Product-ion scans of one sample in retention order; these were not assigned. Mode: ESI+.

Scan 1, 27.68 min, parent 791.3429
86.1200  6.5% / 146.9561  4.4% / 184.0491  100.0% / 314.3070  34.4% / 315.3370  61.4% /
609.5601  4.7% / 651.5411  9.1% / 733.5911  14.0% / 775.4011  14.8%

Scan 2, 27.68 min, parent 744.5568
86.1160  3.8% / 184.0340  100.0% / 185.0461  11.0% / 604.6170  18.8%

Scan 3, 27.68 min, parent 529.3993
86.0861  6.0% / 102.1160  5.5% / 104.0360  68.5% / 184.0551  100.0% / 346.2770  4.2% /
511.3950  18.9%

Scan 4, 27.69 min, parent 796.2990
183.8620  100.0%

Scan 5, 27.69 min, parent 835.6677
86.0561  8.1% / 146.9930  7.2% / 184.0401  100.0% / 185.0681  10.7% / 630.6570  4.1% /
652.6771  18.7% / 776.5870  10.0%

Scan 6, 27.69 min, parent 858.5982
86.1150  19.1% / 146.9771  17.2% / 184.1040  36.3% / 653.6271  9.1% / 675.5690  100.0% /
676.2191  5.0% / 799.6720  23.0%

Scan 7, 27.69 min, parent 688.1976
73.0200  22.5% / 75.0450  9.6% / 90.9980  16.2% / 149.0570  13.9% / 221.0240  10.8% /
223.0800  16.5% / 225.0041  17.8% / 227.1320  15.9% / 239.0070  10.0% / 240.0980  13.4% /
241.0231  13.6% / 287.0160  11.9% / 299.0800  11.6% / 301.0140  13.0% / 342.3990  11.6% /
343.0350  21.5% / 354.9550  19.7% / 357.0421  56.7% / 358.1410  18.8% / 359.0150  46.9% /
360.1560  27.7% / 361.0220  100.0% / 362.0280  42.3% / 363.1041  30.8% / 429.2160  12.4% /
431.1310  61.5% / 432.1711  27.0% / 433.1310  56.5%

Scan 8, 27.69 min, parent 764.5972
86.1050  4.6% / 102.1190  33.4% / 146.8971  4.3% / 184.0760  100.0% / 185.0450  31.3% /
186.0070  22.3% / 187.0520  5.5% / 359.2110  6.1% / 496.4000  4.7% / 551.2900  4.3% /
607.4010  6.3% / 623.5541  12.3% / 663.5800  9.6% / 705.5441  5.8% / 764.5880  11.5%

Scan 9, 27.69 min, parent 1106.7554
127.0640  4.5% / 146.9010  6.6% / 183.1560  5.4% / 183.9290  4.6% / 186.8371  6.7% /
224.0401  10.2% / 236.1581  100.0% / 254.2310  15.1% / 262.2030  5.4% / 264.1671  30.8% /
282.0630  11.4% / 360.0301  5.7% / 387.1250  8.5% / 427.2320  7.8% / 443.3120  4.9% /
464.3750  7.7% / 469.5760  7.0% / 572.3420  4.0% / 584.3881  16.5% / 584.7510  16.2% /
602.6210  48.6% / 603.6660  4.2% / 604.7731  4.0% / 625.3791  6.0% / 697.2941  4.5% /
860.8260  4.2% / 878.6260  5.8% / 926.6971  12.8%

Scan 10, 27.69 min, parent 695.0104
340.2590  11.0% / 357.7440  10.6% / 384.8721  26.2% / 385.8730  21.9% / 399.7061  24.8% /
400.7450  18.9% / 426.7391  28.8% / 427.8040  46.6% / 428.1110  18.2% / 429.0070  13.6% /
441.8930  16.6% / 442.9580  13.8% / 443.7391  24.7% / 469.1250  12.7% / 469.9550  51.5% /
485.8181  28.5% / 511.9641  89.6% / 512.9990  21.8% / 526.5870  16.3% / 526.9250  29.8% /
527.2380  26.3% / 529.8810  12.9% / 545.0151  22.6% / 553.9870  100.0% / 554.3350  20.0% /
554.8790  15.1% / 585.9460  30.2% / 636.0220  25.7%

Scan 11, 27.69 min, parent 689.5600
74.0451  3.4% / 184.0621  100.0% / 184.9561  15.1% / 311.2991  6.1% / 549.5010  5.9% /
570.7290  3.6% / 634.5441  5.7%

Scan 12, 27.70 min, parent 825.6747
184.0930  100.0% / 185.0531  33.2% / 186.0390  19.2%

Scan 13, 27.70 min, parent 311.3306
56.9880  12.9% / 58.9431  3.7% / 71.0910  6.8% / 72.9870  13.6% / 81.1010  3.7% /
83.1050  7.9% / 85.0821  4.0% / 91.0571  18.5% / 97.0040  5.5% / 111.1270  4.1% /
121.0041  4.0% / 122.9750  3.6% / 135.0620  3.6% / 153.0840  3.2% / 221.0430  70.2% /
225.1190  38.4% / 226.8981  4.9% / 227.2090  3.1% / 238.0890  3.0% / 239.0771  100.0% /
293.1320  3.8%

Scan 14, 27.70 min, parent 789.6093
184.1151  100.0% / 185.0800  36.9% / 186.0571  26.1%

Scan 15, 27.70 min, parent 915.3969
81.0310  13.8% / 86.1190  20.2% / 88.0691  10.0% / 120.9991  14.6% / 142.0830  100.0% /
184.0680  53.4% / 201.2390  20.3% / 287.0771  10.2% / 327.1681  12.0% / 339.2760  9.5% /
339.9990  15.5% / 342.1750  13.9% / 464.0740  16.4% / 492.4611  21.9% / 506.2850  22.0% /
507.6540  13.1% / 518.3770  11.4% / 522.8720  17.2% / 528.4730  31.2% / 528.8100  11.0% /
570.3340  13.3% / 579.7320  9.4% / 589.8300  13.4% / 631.2620  10.5% / 647.6411  25.0% /
650.2070  17.4% / 732.4010  11.3% / 869.4850  18.1%

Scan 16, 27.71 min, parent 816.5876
146.9880  13.7% / 184.0950  100.0% / 185.0060  21.6% / 186.0750  19.9% / 187.0350  3.2% /
611.5770  4.9% / 633.5291  30.0% / 757.5270  55.8%

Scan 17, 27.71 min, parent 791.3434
86.1031  13.0% / 147.0090  8.8% / 184.0760  100.0% / 185.1150  13.2% / 315.3120  11.4% /
316.3871  12.3% / 610.6600  86.6% / 652.6340  9.3% / 734.5820  57.6% / 776.3920  5.1%

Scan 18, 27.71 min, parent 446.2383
71.0810  5.1% / 73.0360  18.3% / 74.0370  5.9% / 80.9980  5.7% / 91.9521  5.5% /
99.0001  86.3% / 139.0490  6.3% / 149.0190  8.4% / 149.9760  9.5% / 166.9960  10.4% /
167.9960  6.9% / 185.0110  5.4% / 186.1740  8.9% / 202.1000  4.8% / 203.0760  20.1% /
204.1180  24.7% / 205.0880  18.3% / 222.9570  5.1% / 224.1500  4.8% / 225.1230  6.3% /
226.0590  4.6% / 239.1500  5.7% / 313.2461  4.9% / 326.0030  5.7% / 341.9920  19.8% /
358.8430  22.1% / 359.2590  11.1% / 360.0030  100.0%

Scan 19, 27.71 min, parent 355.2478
56.9761  16.9% / 72.9611  70.1% / 74.9900  4.6% / 81.0410  4.1% / 91.0670  65.9% /
95.0070  3.5% / 147.0641  4.6% / 149.1510  3.8% / 165.0650  5.4% / 221.1201  5.1% /
249.2200  11.3% / 267.1730  9.5% / 269.0880  16.3% / 276.9500  5.1% / 285.0131  100.0%

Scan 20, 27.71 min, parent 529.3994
86.0880  15.4% / 102.0941  5.6% / 104.1010  73.2% / 105.1460  13.3% / 184.0311  100.0% /
185.0660  30.9% / 369.2331  7.3% / 471.3480  4.7% / 512.3881  18.1%

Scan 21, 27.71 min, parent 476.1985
73.0000  28.4% / 88.0700  57.4% / 91.0840  27.5% / 142.0161  100.0% / 149.0040  59.2% /
167.0150  60.0% / 167.9670  30.2% / 168.9001  30.1% / 222.0701  38.7% / 223.0040  35.8% /
224.0030  59.2% / 224.9461  48.4% / 227.0410  70.5% / 227.8980  44.1% / 239.0911  39.6% /
240.0800  44.6% / 240.9851  75.0% / 242.0350  42.3% / 296.0870  35.4% / 296.8400  34.7% /
297.2641  49.2% / 297.9911  66.0% / 300.9780  76.2% / 301.9080  84.2% / 302.2640  27.4% /
356.1770  29.8% / 372.0130  80.7% / 423.2931  46.1%

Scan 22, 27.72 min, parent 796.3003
184.1430  100.0% / 184.9340  30.2%

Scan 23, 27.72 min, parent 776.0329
70.9660  18.4% / 85.0980  61.2% / 97.0120  14.1% / 120.9930  14.0% / 184.1160  100.0% /
247.1321  14.1% / 300.9850  13.9% / 354.2491  17.0% / 357.0471  27.0% / 387.7641  22.7% /
390.3050  14.5% / 440.6601  21.6% / 441.7381  16.0% / 442.8320  19.3% / 471.6670  16.7% /
486.7801  15.4% / 498.9831  16.7% / 513.9990  14.8% / 536.9320  14.6% / 555.7580  22.4% /
571.4161  14.6% / 596.5340  16.6% / 638.5580  39.7% / 655.0720  14.7% / 718.9590  22.3% /
724.1730  17.2% / 753.9200  14.6% / 762.6020  17.1%

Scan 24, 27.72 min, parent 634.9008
81.0570  19.3% / 95.0420  15.8% / 109.1360  19.2% / 121.0710  12.8% / 261.2290  24.3% /
311.1971  42.9% / 335.2640  19.4% / 337.3340  100.0% / 339.2900  71.2% / 356.7660  53.4% /
384.6620  94.3% / 398.7210  21.1% / 399.1880  14.5% / 399.7910  30.4% / 400.4200  15.6% /
400.9641  15.0% / 426.8330  81.5% / 440.7120  16.1% / 441.8321  18.2% / 468.8430  69.0% /
469.2550  16.0% / 482.8831  21.4% / 483.9040  49.4% / 510.8290  60.0% / 525.5751  16.6% /
526.0090  25.0% / 552.9321  78.3% / 599.5170  67.1%

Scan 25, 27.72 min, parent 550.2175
149.0160  9.7% / 167.0410  8.5% / 221.1010  15.6% / 222.0430  15.3% / 222.9631  8.8% /
224.0841  9.0% / 224.9071  7.1% / 227.0850  10.4% / 239.0730  19.0% / 240.0710  18.6% /
241.0400  16.2% / 241.9990  10.7% / 297.0230  8.1% / 299.9750  7.1% / 301.0751  6.9% /
302.1380  7.3% / 356.0341  8.1% / 356.8450  28.8% / 372.1070  10.6% / 383.9900  8.2% /
384.7490  83.8% / 426.7831  49.2% / 440.2320  21.7% / 441.2261  40.1% / 468.8361  28.5% /
496.2200  18.4% / 497.2510  100.0% / 510.8930  13.0%

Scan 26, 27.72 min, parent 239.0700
55.0150  6.1% / 57.0280  25.1% / 59.0360  9.8% / 71.0080  5.3% / 73.0540  43.9% /
81.0670  7.4% / 82.9400  6.0% / 84.9801  5.9% / 89.1240  22.6% / 91.0230  53.0% /
95.0921  14.4% / 97.0660  7.6% / 105.0130  20.6% / 109.1340  11.5% / 111.1200  5.1% /
118.8810  10.1% / 121.0221  5.8% / 123.0870  13.8% / 133.0780  10.3% / 149.0330  11.5% /
161.0651  5.5% / 163.0130  12.4% / 165.0120  9.6% / 166.9900  5.9% / 175.1280  6.5% /
197.0340  8.7% / 203.2311  5.2% / 221.0721  100.0%

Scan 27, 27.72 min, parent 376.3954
57.0370  22.7% / 81.0711  46.3% / 95.0020  42.3% / 97.0130  33.2% / 100.0660  24.1% /
101.0170  21.7% / 102.1320  36.0% / 109.1151  43.0% / 110.1060  23.4% / 121.1110  21.0% /
123.0350  22.7% / 134.9581  59.8% / 147.0200  100.0% / 149.0970  30.3% / 150.8870  22.7% /
159.0001  22.2% / 161.0211  76.3% / 172.1671  20.2% / 203.1920  19.8% / 215.2411  32.8% /
226.2381  20.0% / 229.0630  22.3% / 243.0880  31.3% / 266.0330  31.2% / 294.2820  23.1% /
298.8800  20.2% / 341.3040  60.0% / 358.3690  24.4%

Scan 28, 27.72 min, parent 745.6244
86.1021  3.8% / 184.0710  100.0% / 185.0470  12.7% / 604.6121  15.5%

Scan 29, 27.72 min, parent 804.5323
86.0520  14.3% / 142.0550  4.1% / 146.9660  19.6% / 184.0721  51.8% / 184.9870  5.2% /
313.2590  4.9% / 495.3040  15.1% / 551.3770  19.5% / 599.5470  10.1% / 607.5001  15.0% /
621.5491  100.0% / 663.5491  17.7% / 745.4440  31.9%

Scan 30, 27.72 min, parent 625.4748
81.0090  3.3% / 149.0280  6.3% / 167.0340  3.7% / 221.0670  11.3% / 222.0610  8.1% /
224.9831  15.2% / 225.9751  7.5% / 239.1240  14.7% / 240.0500  11.1% / 295.0770  8.2% /
296.1170  6.6% / 299.0310  5.3% / 300.1540  4.8% / 339.2371  3.8% / 369.1920  3.7% /
370.1331  6.1% / 401.2800  4.7% / 429.2610  3.4% / 457.2510  13.4% / 513.4180  99.8% /
569.5170  100.0%

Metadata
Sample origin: Homo sapiens
Instrument: Orbitrap Eclipse
Preparation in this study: NIST SRM 1950 plasma lipid extract, capillary nanoLC, nanoelectrospray, Orbitrap Eclipse; data-dependent MS/MS acquired in Orbitrap or linear ion trap.
Study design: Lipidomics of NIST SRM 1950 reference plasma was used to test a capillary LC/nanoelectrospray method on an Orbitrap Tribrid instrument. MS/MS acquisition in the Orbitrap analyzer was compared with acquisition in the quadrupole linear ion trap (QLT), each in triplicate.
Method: MS/MS in quadrupole linear ion trap
Material: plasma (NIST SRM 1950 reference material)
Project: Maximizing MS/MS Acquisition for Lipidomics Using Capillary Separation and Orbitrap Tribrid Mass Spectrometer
